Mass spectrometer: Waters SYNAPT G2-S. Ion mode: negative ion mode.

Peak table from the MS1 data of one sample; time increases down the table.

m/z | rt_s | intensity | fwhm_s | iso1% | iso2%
672.329 | 853 | 4.2e2 | 29 | - | -
671.315 | 853 | 4.2e2 | 49 | - | -
709.389 | 853 | 3.9e2 | 35 | - | -
730.175 | 853 | 3.7e2 | 18 | - | -
752.366 | 853 | 3.7e2 | 35 | - | -
253.052 | 853 | 3.6e2 | 154 | - | -
735.276 | 853 | 3.6e2 | 18 | - | -
655.369 | 853 | 3.5e2 | 41 | - | -
503.300 | 853 | 3.3e2 | 32 | - | -
367.097 | 853 | 3.1e2 | 64 | - | -
603.244 | 853 | 2.9e2 | 29 | - | -
727.362 | 856 | 5.5e2 | 53 | - | -
499.183 | 856 | 5.5e2 | 53 | - | -
749.263 | 856 | 4.7e2 | 24 | - | -
817.348 | 856 | 4.3e2 | 32 | - | -
773.316 | 856 | 4.2e2 | 18 | - | -
237.024 | 856 | 3.6e2 | 38 | - | -
295.074 | 856 | 3.6e2 | 53 | - | -
868.317 | 856 | 3.6e2 | 46 | - | -
561.284 | 856 | 3.5e2 | 15 | - | -
966.310 | 856 | 3.4e2 | 64 | - | -
831.261 | 856 | 3.4e2 | 90 | - | -
787.325 | 859 | 4.9e2 | 35 | - | -
658.348 | 859 | 4.6e2 | 43 | - | -
704.355 | 859 | 4.3e2 | 44 | - | -
785.377 | 859 | 4.3e2 | 44 | - | -
471.162 | 859 | 4.1e2 | 53 | - | -
533.192 | 859 | 3.3e2 | 15 | - | -
792.207 | 859 | 3.0e2 | 24 | - | -
599.309 | 862 | 5.2e2 | 41 | - | -
239.041 | 862 | 4.8e2 | 321 | - | -
771.367 | 862 | 4.5e2 | 32 | - | -
795.326 | 862 | 4.5e2 | 37 | - | -
467.240 | 862 | 4.2e2 | 29 | - | -
749.441 | 862 | 3.6e2 | 23 | - | -
529.233 | 862 | 3.6e2 | 21 | - | -
712.349 | 862 | 3.6e2 | 38 | - | -
100.889 | 862 | 3.3e2 | 21 | - | -
325.047 | 862 | 3.2e2 | 32 | - | -
344.010 | 865 | 5.2e2 | 148 | - | -
987.357 | 865 | 5.1e2 | 32 | 64 | -
722.368 | 865 | 3.9e2 | 26 | - | -
751.229 | 865 | 3.8e2 | 113 | - | -
735.310 | 865 | 3.6e2 | 24 | - | -
600.314 | 865 | 3.4e2 | 26 | - | -
1064.273 | 865 | 3.3e2 | 23 | - | -
843.438 | 865 | 3.0e2 | 14 | - | -
796.370 | 865 | 2.9e2 | 35 | - | -
761.336 | 868 | 5.9e2 | 84 | - | -
753.274 | 868 | 5.8e2 | 95 | - | -
686.337 | 868 | 5.6e2 | 46 | 62 | -
791.352 | 868 | 4.4e2 | 23 | - | -
737.378 | 868 | 4.1e2 | 46 | - | -
495.261 | 868 | 3.9e2 | 32 | - | -
477.152 | 868 | 3.2e2 | 35 | - | -
223.053 | 868 | 2.8e2 | 32 | - | -
697.363 | 873 | 5.2e2 | 61 | - | -
747.358 | 873 | 4.8e2 | 37 | - | -
868.279 | 873 | 4.8e2 | 133 | - | -
315.139 | 873 | 4.3e2 | 35 | - | -
794.327 | 873 | 4.3e2 | 29 | - | -
369.166 | 873 | 4.3e2 | 314 | - | -
1040.271 | 873 | 3.7e2 | 53 | - | -
335.067 | 873 | 3.0e2 | 44 | - | -
823.244 | 876 | 4.7e2 | 128 | - | -
796.308 | 876 | 4.7e2 | 84 | - | -
781.355 | 876 | 3.4e2 | 23 | - | -
313.088 | 876 | 3.2e2 | 20 | - | -
185.970 | 876 | 3.1e2 | 26 | - | -
1001.369 | 879 | 5.7e2 | 41 | 81 | -
665.382 | 879 | 5.4e2 | 44 | - | -
666.394 | 879 | 3.6e2 | 24 | - | -
762.344 | 879 | 3.4e2 | 49 | - | -
755.186 | 879 | 3.2e2 | 20 | - | -
84.908 | 879 | 3.0e2 | 32 | - | -
672.356 | 879 | 2.9e2 | 21 | - | -
740.398 | 882 | 4.9e2 | 44 | - | -
292.841 | 882 | 4.7e2 | 96 | - | -
197.083 | 882 | 4.6e2 | 102 | - | -
745.392 | 882 | 4.0e2 | 26 | - | -
801.335 | 882 | 4.0e2 | 20 | - | -
509.272 | 882 | 3.1e2 | 41 | - | -
766.302 | 885 | 5.7e2 | 125 | - | -
395.246 | 885 | 4.4e2 | 47 | - | -
254.970 | 885 | 3.9e2 | 73 | - | -
451.288 | 885 | 3.6e2 | 38 | - | -
792.326 | 885 | 3.0e2 | 15 | - | -
395.103 | 885 | 2.8e2 | 23 | - | -
296.912 | 885 | 2.7e2 | 67 | - | -
822.455 | 888 | 5.6e2 | 18 | - | -
811.357 | 888 | 5.1e2 | 35 | - | -
1029.393 | 888 | 5.0e2 | 26 | 68 | -
800.405 | 888 | 4.6e2 | 32 | - | -
824.391 | 888 | 4.3e2 | 55 | - | -
922.372 | 888 | 3.3e2 | 40 | - | -
733.317 | 891 | 4.7e2 | 64 | - | -
914.275 | 891 | 4.3e2 | 81 | - | -
786.397 | 891 | 3.8e2 | 44 | - | -
870.332 | 891 | 3.6e2 | 26 | - | -
160.918 | 891 | 3.0e2 | 35 | - | -
243.108 | 891 | 2.8e2 | 29 | - | -
678.392 | 894 | 5.1e2 | 29 | - | -
680.403 | 894 | 4.4e2 | 32 | - | -
1043.402 | 894 | 3.9e2 | 29 | - | -
201.040 | 894 | 3.4e2 | 23 | - | -
754.277 | 894 | 3.3e2 | 38 | - | -
180.048 | 894 | 2.9e2 | 52 | - | -
799.386 | 897 | 4.6e2 | 52 | - | -
1094.509 | 897 | 4.4e2 | 14 | - | -
821.403 | 897 | 2.8e2 | 26 | - | -
717.311 | 902 | 5.5e2 | 93 | - | -
720.388 | 902 | 4.6e2 | 32 | - | -
792.338 | 902 | 4.4e2 | 58 | - | -
750.386 | 902 | 3.7e2 | 35 | - | -
848.366 | 902 | 3.7e2 | 46 | - | -
849.343 | 902 | 3.1e2 | 55 | - | -
791.320 | 905 | 5.6e2 | 168 | - | -
421.073 | 905 | 4.5e2 | 235 | - | -
505.315 | 905 | 3.8e2 | 38 | - | -
353.012 | 905 | 3.7e2 | 79 | - | -
249.873 | 905 | 3.2e2 | 40 | - | -
378.780 | 905 | 3.0e2 | 29 | - | -
834.354 | 908 | 5.2e2 | 66 | - | -
962.489 | 908 | 4.4e2 | 15 | - | -
267.060 | 908 | 4.4e2 | 312 | - | -
787.392 | 908 | 4.3e2 | 38 | - | -
764.398 | 908 | 3.3e2 | 35 | - | -
186.046 | 908 | 3.2e2 | 64 | - | -
814.408 | 908 | 3.0e2 | 15 | - | -
786.388 | 911 | 5.2e2 | 81 | - | -
700.377 | 911 | 5.2e2 | 46 | - | -
778.406 | 911 | 4.4e2 | 15 | - | -
834.415 | 914 | 5.8e2 | 52 | 67 | -
800.396 | 914 | 4.8e2 | 61 | - | -
795.373 | 914 | 3.7e2 | 12 | - | -
793.420 | 917 | 3.5e2 | 35 | - | -
367.151 | 917 | 3.3e2 | 257 | - | -
164.969 | 917 | 2.8e2 | 29 | - | -
1132.556 | 920 | 4.8e2 | 15 | - | -
1158.562 | 920 | 4.7e2 | 12 | - | -
798.304 | 920 | 4.0e2 | 110 | - | -
173.938 | 920 | 3.6e2 | 32 | - | -
812.393 | 920 | 3.3e2 | 26 | - | -
186.973 | 920 | 2.9e2 | 12 | - | -
956.308 | 923 | 5.9e2 | 116 | - | -
746.393 | 923 | 5.6e2 | 26 | - | -
180.925 | 923 | 5.4e2 | 116 | - | -
706.414 | 923 | 5.0e2 | 23 | - | -
848.426 | 923 | 4.8e2 | 34 | - | -
878.384 | 923 | 4.4e2 | 20 | - | -
120.985 | 923 | 4.2e2 | 148 | - | -
708.429 | 923 | 3.8e2 | 20 | - | -
687.375 | 923 | 3.8e2 | 35 | - | -
245.894 | 923 | 3.3e2 | 17 | - | -
533.191 | 923 | 3.2e2 | 93 | - | -
824.433 | 926 | 5.4e2 | 44 | 57 | -
238.979 | 926 | 4.1e2 | 23 | - | -
1040.275 | 926 | 4.0e2 | 58 | 92 | -
295.070 | 926 | 3.6e2 | 32 | - | -
257.959 | 926 | 2.8e2 | 32 | - | -
351.091 | 931 | 5.1e2 | 305 | - | -
826.408 | 931 | 4.4e2 | 70 | - | -
193.977 | 931 | 4.3e2 | 299 | - | -
827.407 | 931 | 4.0e2 | 17 | 85 | -
212.833 | 931 | 3.3e2 | 53 | - | -
114.947 | 931 | 2.9e2 | 43 | - | -
199.024 | 931 | 2.3e2 | 29 | - | -
792.324 | 934 | 5.6e2 | 38 | - | -
381.093 | 934 | 5.5e2 | 104 | - | -
797.311 | 934 | 5.4e2 | 21 | - | -
957.308 | 934 | 4.4e2 | 58 | - | -
397.083 | 934 | 4.3e2 | 40 | - | -
844.430 | 934 | 4.3e2 | 17 | - | -
852.417 | 934 | 4.2e2 | 67 | - | -
922.392 | 934 | 3.9e2 | 52 | - | -
323.070 | 934 | 3.6e2 | 113 | - | -
143.936 | 934 | 3.6e2 | 35 | - | -
741.225 | 934 | 3.4e2 | 23 | - | -
381.105 | 934 | 3.4e2 | 23 | - | -
293.035 | 934 | 2.9e2 | 21 | - | -
832.437 | 937 | 5.7e2 | 12 | - | -
311.073 | 937 | 5.4e2 | 37 | - | -
790.402 | 937 | 4.7e2 | 12 | - | -
287.081 | 937 | 3.8e2 | 32 | - | -
849.343 | 937 | 3.7e2 | 35 | - | -
243.108 | 937 | 3.3e2 | 24 | - | -
852.452 | 940 | 4.5e2 | 32 | - | -
157.843 | 940 | 3.5e2 | 221 | - | -
613.173 | 940 | 3.0e2 | 29 | - | -
779.409 | 943 | 5.6e2 | 12 | - | -
923.380 | 943 | 3.4e2 | 29 | - | -
709.303 | 943 | 3.2e2 | 26 | - | -
411.235 | 943 | 2.8e2 | 18 | - | -
521.342 | 946 | 4.6e2 | 12 | - | -
800.421 | 946 | 4.4e2 | 18 | - | -
695.291 | 946 | 4.2e2 | 70 | - | -
792.205 | 949 | 5.1e2 | 61 | - | -
737.217 | 949 | 4.3e2 | 18 | - | -
805.413 | 949 | 3.7e2 | 12 | - | -
202.986 | 949 | 3.7e2 | 137 | - | -
341.145 | 949 | 2.9e2 | 38 | - | -
1045.429 | 952 | 5.1e2 | 20 | 97 | -
905.455 | 952 | 5.0e2 | 20 | - | -
298.847 | 952 | 3.2e2 | 46 | - | -
180.049 | 952 | 3.1e2 | 35 | - | -
348.826 | 955 | 5.5e2 | 206 | - | -
854.427 | 955 | 5.2e2 | 46 | - | -
309.094 | 955 | 4.8e2 | 87 | - | -
835.454 | 955 | 4.4e2 | 20 | - | -
922.468 | 955 | 3.5e2 | 26 | - | -
460.991 | 955 | 3.5e2 | 53 | - | -
834.355 | 959 | 5.8e2 | 75 | 59 | -
867.277 | 959 | 5.1e2 | 142 | - | -
761.341 | 959 | 5.0e2 | 87 | - | -
170.986 | 959 | 4.0e2 | 17 | - | -
327.136 | 959 | 3.8e2 | 169 | - | -
280.865 | 959 | 2.9e2 | 26 | - | -
880.475 | 963 | 5.9e2 | 12 | - | -
198.895 | 963 | 5.1e2 | 181 | - | -
100.890 | 963 | 4.2e2 | 46 | - | -
344.836 | 963 | 3.5e2 | 40 | - | -
156.923 | 966 | 4.9e2 | 245 | - | -
1128.562 | 966 | 4.8e2 | 23 | - | -
349.076 | 966 | 4.1e2 | 192 | - | -
877.431 | 966 | 3.8e2 | 29 | - | -
274.989 | 966 | 3.7e2 | 29 | - | -
475.001 | 966 | 3.2e2 | 66 | - | -
867.314 | 966 | 3.0e2 | 63 | - | -
256.949 | 966 | 2.9e2 | 35 | - | -
1017.440 | 969 | 4.5e2 | 34 | 76 | -
941.470 | 969 | 4.5e2 | 12 | - | -
907.485 | 969 | 4.4e2 | 18 | - | -
201.039 | 969 | 4.0e2 | 46 | - | -
933.485 | 969 | 3.4e2 | 29 | - | -
220.884 | 969 | 3.4e2 | 43 | - | -
981.323 | 969 | 3.3e2 | 49 | - | -
510.962 | 969 | 2.9e2 | 32 | - | -
263.069 | 972 | 5.7e2 | 311 | - | -
874.469 | 972 | 3.1e2 | 15 | - | -
741.225 | 972 | 3.0e2 | 32 | - | -
897.464 | 972 | 2.7e2 | 18 | - | -
325.046 | 975 | 5.2e2 | 261 | - | -
473.135 | 975 | 4.1e2 | 241 | - | -
460.991 | 975 | 3.5e2 | 53 | - | -
269.039 | 975 | 3.4e2 | 189 | - | -
932.497 | 975 | 3.1e2 | 23 | - | -
529.234 | 975 | 3.0e2 | 21 | - | -
695.291 | 978 | 4.2e2 | 186 | - | -
444.983 | 978 | 3.9e2 | 152 | - | -
236.992 | 978 | 3.6e2 | 187 | - | -
57.954 | 978 | 3.5e2 | 44 | - | -
485.170 | 978 | 2.9e2 | 64 | - | -
297.061 | 978 | 2.6e2 | 17 | - | -
504.963 | 978 | 2.5e2 | 26 | - | -
431.030 | 981 | 5.9e2 | 300 | - | -
716.213 | 981 | 5.0e2 | 226 | - | -
909.347 | 981 | 4.8e2 | 58 | - | -
991.510 | 981 | 4.7e2 | 14 | - | -
812.432 | 981 | 3.9e2 | 14 | - | -
681.282 | 981 | 3.9e2 | 29 | - | -
173.938 | 981 | 3.6e2 | 69 | - | -
180.011 | 981 | 3.0e2 | 32 | - | -
291.053 | 984 | 5.9e2 | 334 | - | -
400.976 | 984 | 5.8e2 | 122 | - | -
84.907 | 984 | 4.6e2 | 180 | - | -
223.038 | 984 | 4.6e2 | 99 | - | -
932.484 | 988 | 5.7e2 | 23 | - | -
285.139 | 988 | 5.6e2 | 78 | - | -
925.481 | 988 | 5.1e2 | 20 | - | -
285.030 | 988 | 3.7e2 | 49 | - | -
193.089 | 991 | 6.0e2 | 79 | - | -
847.362 | 991 | 5.7e2 | 142 | 78 | -
167.046 | 991 | 5.7e2 | 174 | - | -
961.510 | 991 | 5.6e2 | 29 | - | -
837.314 | 991 | 4.9e2 | 154 | - | -
938.289 | 991 | 4.8e2 | 92 | - | -
798.437 | 991 | 4.8e2 | 23 | - | -
405.119 | 991 | 4.2e2 | 203 | - | -
103.938 | 991 | 4.0e2 | 78 | - | -
598.286 | 991 | 3.7e2 | 136 | - | -
712.381 | 991 | 3.3e2 | 21 | - | -
386.972 | 991 | 3.1e2 | 43 | - | -
559.231 | 991 | 3.0e2 | 32 | - | -
243.863 | 991 | 2.9e2 | 29 | - | -
323.069 | 994 | 4.1e2 | 29 | - | -
209.027 | 994 | 3.8e2 | 49 | - | -
249.024 | 994 | 3.8e2 | 26 | - | -
362.035 | 994 | 3.8e2 | 46 | - | -
206.992 | 994 | 3.5e2 | 206 | - | -
313.087 | 994 | 3.3e2 | 137 | - | -
588.682 | 994 | 3.2e2 | 72 | - | -
344.835 | 994 | 3.1e2 | 101 | - | -
570.133 | 994 | 3.0e2 | 26 | - | -
975.522 | 998 | 5.9e2 | 29 | - | -
253.124 | 998 | 5.8e2 | 177 | - | -
377.022 | 998 | 5.2e2 | 101 | - | -
193.017 | 998 | 4.0e2 | 145 | - | -
371.107 | 998 | 4.0e2 | 200 | - | -
616.127 | 998 | 3.9e2 | 73 | - | -
327.136 | 998 | 3.8e2 | 169 | - | -
227.082 | 998 | 3.5e2 | 50 | - | -
491.163 | 998 | 3.4e2 | 52 | - | -
981.317 | 998 | 3.4e2 | 58 | - | -
378.018 | 998 | 3.0e2 | 73 | - | -
926.481 | 1001 | 5.8e2 | 23 | - | -
187.029 | 1001 | 5.6e2 | 364 | - | -
1083.500 | 1001 | 5.0e2 | 12 | - | -
277.079 | 1001 | 4.8e2 | 251 | - | -
655.184 | 1001 | 4.8e2 | 64 | - | -
487.125 | 1001 | 4.6e2 | 305 | - | -
180.928 | 1001 | 4.4e2 | 87 | - | -
378.776 | 1001 | 4.1e2 | 20 | - | -
413.083 | 1001 | 4.1e2 | 29 | - | -
724.381 | 1001 | 3.9e2 | 35 | - | -
194.954 | 1001 | 3.9e2 | 191 | - | -
267.099 | 1001 | 3.6e2 | 221 | - | -
315.078 | 1001 | 3.1e2 | 23 | - | -
215.086 | 1001 | 2.6e2 | 78 | - | -
998.513 | 1004 | 5.5e2 | 20 | - | -
954.495 | 1004 | 5.3e2 | 26 | - | -
612.169 | 1004 | 3.9e2 | 41 | - | -
220.884 | 1004 | 3.6e2 | 128 | - | -
613.171 | 1004 | 3.3e2 | 177 | - | -
230.815 | 1004 | 3.0e2 | 171 | - | -
285.102 | 1007 | 5.4e2 | 306 | - | -
937.288 | 1007 | 5.3e2 | 110 | 60 | -
104.915 | 1007 | 4.8e2 | 232 | - | -
249.095 | 1007 | 4.8e2 | 183 | - | -
950.327 | 1007 | 4.4e2 | 169 | - | -
578.656 | 1007 | 4.1e2 | 142 | - | -
571.137 | 1007 | 4.0e2 | 43 | - | -
264.837 | 1007 | 3.9e2 | 215 | - | -
113.884 | 1007 | 3.7e2 | 261 | - | -
206.918 | 1007 | 3.1e2 | 18 | - | -
365.063 | 1007 | 2.8e2 | 26 | - | -
585.150 | 1007 | 2.7e2 | 41 | - | -
237.985 | 1007 | 2.6e2 | 35 | - | -
479.200 | 1010 | 5.4e2 | 107 | - | -
142.928 | 1010 | 5.3e2 | 274 | - | -
343.086 | 1010 | 5.3e2 | 232 | - | -
409.161 | 1010 | 5.2e2 | 107 | - | -
311.107 | 1010 | 5.0e2 | 258 | - | -
253.051 | 1010 | 4.9e2 | 108 | - | -
497.152 | 1010 | 4.8e2 | 49 | - | -
93.000 | 1010 | 4.7e2 | 294 | - | -
161.960 | 1010 | 4.7e2 | 134 | - | -
129.928 | 1010 | 4.5e2 | 183 | - | -
315.138 | 1010 | 4.1e2 | 239 | - | -
569.127 | 1010 | 4.0e2 | 61 | - | -
360.841 | 1010 | 3.6e2 | 17 | - | -
298.777 | 1010 | 3.6e2 | 181 | - | -
223.902 | 1010 | 3.5e2 | 38 | - | -
460.989 | 1010 | 3.5e2 | 26 | - | -
923.372 | 1010 | 3.2e2 | 53 | - | -
243.091 | 1010 | 3.0e2 | 40 | - | -
312.963 | 1010 | 2.9e2 | 29 | - | -
395.171 | 1010 | 2.4e2 | 35 | - | -
295.120 | 1013 | 5.8e2 | 314 | - | -
968.506 | 1013 | 5.5e2 | 17 | 74 | -
1002.537 | 1013 | 5.4e2 | 29 | - | -
295.074 | 1013 | 4.3e2 | 107 | - | -
310.035 | 1013 | 3.3e2 | 171 | - | -
214.958 | 1013 | 2.8e2 | 84 | - | -
292.842 | 1017 | 4.9e2 | 229 | - | -
681.279 | 1017 | 4.1e2 | 156 | - | -
1015.451 | 1017 | 2.7e2 | 40 | - | -
202.985 | 1020 | 3.6e2 | 29 | - | -
150.984 | 1020 | 3.3e2 | 23 | - | -
241.056 | 1023 | 5.7e2 | 318 | - | -
186.973 | 1023 | 3.8e2 | 168 | - | -
201.039 | 1023 | 2.7e2 | 152 | - | -
1091.414 | 1023 | 2.4e2 | 21 | - | -
379.018 | 1026 | 5.4e2 | 247 | - | -
279.130 | 1026 | 5.1e2 | 299 | - | -
1061.447 | 1026 | 3.9e2 | 21 | - | -
491.161 | 1026 | 3.5e2 | 44 | - | -
272.899 | 1026 | 3.0e2 | 72 | - | -
411.089 | 1026 | 2.8e2 | 38 | - | -
503.134 | 1026 | 2.0e2 | 18 | - | -
195.067 | 1030 | 4.0e2 | 169 | - | -
229.060 | 1030 | 3.4e2 | 29 | - | -
1030.557 | 1030 | 3.2e2 | 29 | - | -
186.045 | 1033 | 4.2e2 | 197 | - | -
218.902 | 1033 | 3.4e2 | 24 | - | -
1062.572 | 1036 | 4.7e2 | 32 | - | -
333.085 | 1036 | 4.0e2 | 154 | - | -
1090.413 | 1036 | 3.2e2 | 61 | - | -
293.034 | 1036 | 2.6e2 | 20 | - | -
235.839 | 1039 | 2.0e2 | 26 | - | -
1051.579 | 1042 | 5.4e2 | 29 | - | -
267.047 | 1042 | 4.9e2 | 308 | - | -
128.881 | 1042 | 4.8e2 | 364 | - | -
146.931 | 1042 | 4.3e2 | 184 | - | -
476.982 | 1042 | 3.7e2 | 169 | - | -
665.815 | 1042 | 3.2e2 | 159 | - | -
267.026 | 1042 | 2.9e2 | 84 | - | -
223.052 | 1042 | 2.6e2 | 142 | - | -
173.938 | 1042 | 2.6e2 | 26 | - | -
299.091 | 1042 | 2.0e2 | 32 | - | -
249.023 | 1046 | 3.5e2 | 52 | - | -
